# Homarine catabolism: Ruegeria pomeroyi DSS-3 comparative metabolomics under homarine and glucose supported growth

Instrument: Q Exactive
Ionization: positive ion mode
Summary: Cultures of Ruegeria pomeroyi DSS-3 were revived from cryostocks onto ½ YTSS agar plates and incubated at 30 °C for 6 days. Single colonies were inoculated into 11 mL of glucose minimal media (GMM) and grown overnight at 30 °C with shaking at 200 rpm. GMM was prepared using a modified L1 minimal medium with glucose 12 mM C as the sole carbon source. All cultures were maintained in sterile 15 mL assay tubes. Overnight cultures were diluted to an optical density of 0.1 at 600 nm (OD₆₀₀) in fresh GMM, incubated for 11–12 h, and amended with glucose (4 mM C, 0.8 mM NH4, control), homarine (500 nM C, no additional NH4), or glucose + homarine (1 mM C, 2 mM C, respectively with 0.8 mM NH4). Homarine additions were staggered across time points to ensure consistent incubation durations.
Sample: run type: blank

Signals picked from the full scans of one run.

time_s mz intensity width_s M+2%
322 128.0820 1.5e5 4 -
322 146.0927 1.4e5 4 -
322 154.0975 1.4e5 5 -
322 113.0713 1.3e5 4 -
322 84.0562 1.3e5 4 -
322 151.0974 1.3e5 4 -
322 122.0715 1.3e5 4 -
322 115.0869 1.2e5 5 -
322 114.0665 1.2e5 5 -
322 126.0664 1.1e5 4 -
322 139.0978 1.1e5 7 -
322 145.0972 1.0e5 4 -
322 127.0867 9.9e4 4 -
322 136.0870 9.6e4 6 -
322 99.0670 9.2e4 7 -
322 156.0768 9.1e4 5 -
322 126.1028 8.2e4 4 -
322 100.0510 8.1e4 4 -
322 87.0923 7.6e4 4 -
322 144.0768 6.4e4 6 -
322 171.0878 6.2e4 4 -
322 152.0819 5.8e4 4 -
322 143.0817 5.5e4 5 -
322 153.0771 5.4e4 5 -
322 85.0402 4.6e4 5 -
322 71.0611 4.0e4 9 -
322 182.1028 3.6e4 8 -
322 108.0563 3.4e4 8 -
322 195.0879 2.9e4 4 -
322 148.0870 2.3e4 10 -
322 127.0504 2.2e4 38 -
322 84.0450 2.2e4 21 -
323 118.0616 1.1e5 27 -
323 173.0670 3.7e4 25 -
323 170.1540 1.8e4 64 -
326 148.0957 1.8e4 9 -
327 177.1325 1.7e4 22 -
330 610.1837 1.9e4 28 -
330 189.0734 1.6e4 12 -
330 130.0613 1.7e5 31 -
330 435.1632 1.7e4 19 -
331 247.1514 2.4e4 29 -
331 65.0268 2.2e4 18 -
332 225.0788 1.3e5 27 -
332 225.0724 3.7e4 29 -
332 78.9563 1.7e4 45 -
333 392.2875 3.0e4 29 -
333 133.0635 2.7e4 14 -
333 174.1854 1.7e4 15 -
334 240.0494 1.7e5 28 -
334 425.1615 4.0e4 22 -
334 150.0914 1.8e4 7 -
334 305.1568 1.8e4 19 -
334 209.1537 1.6e4 36 -
335 142.0612 7.2e4 28 -
335 274.1258 3.1e4 28 -
335 262.1438 1.9e4 37 -
335 352.2593 1.6e4 24 -
336 102.0666 9.8e4 4 -
336 117.0661 8.8e4 4 -
336 128.0820 6.4e4 4 -
336 89.0715 6.3e4 4 -
336 131.0817 2.9e4 8 -
336 167.1067 2.2e4 6 -
336 188.1282 2.0e4 27 -
336 202.2167 1.7e4 97 -
337 120.0810 1.2e5 32 -
337 296.1077 8.4e4 36 -
337 280.1653 2.3e4 8 -
337 332.1623 1.8e4 11 -
338 164.1363 2.4e4 6 -
338 147.0804 2.3e4 15 -
338 249.1308 2.2e4 7 -
338 216.0666 2.0e4 62 -
339 166.0862 1.6e5 30 -
339 60.0582 9.4e4 19 -
339 102.1282 4.3e4 22 -
339 154.0586 3.0e4 15 -
339 133.0635 2.9e4 19 -
339 199.1805 2.9e4 7 -
339 76.0764 2.9e4 14 -
339 394.3524 2.7e4 12 -
339 227.1634 2.6e4 13 -
339 218.2116 2.0e4 21 -
339 397.2695 1.8e4 17 -
340 380.1400 1.2e5 35 -
340 105.0451 6.4e4 52 -
340 148.1060 4.5e4 30 -
340 383.3994 3.3e4 15 -
340 162.1107 2.2e4 15 -
340 380.3370 2.1e4 23 -
341 358.1581 8.9e4 34 -
341 400.2441 3.4e4 71 -
341 134.0965 3.2e4 20 -
341 340.2679 2.3e4 8 -
341 438.3789 1.9e4 31 -
341 68.0502 1.8e4 12 -
342 237.1648 6.3e4 32 -
342 162.0087 3.2e4 16 -
342 279.1590 2.8e4 15 -
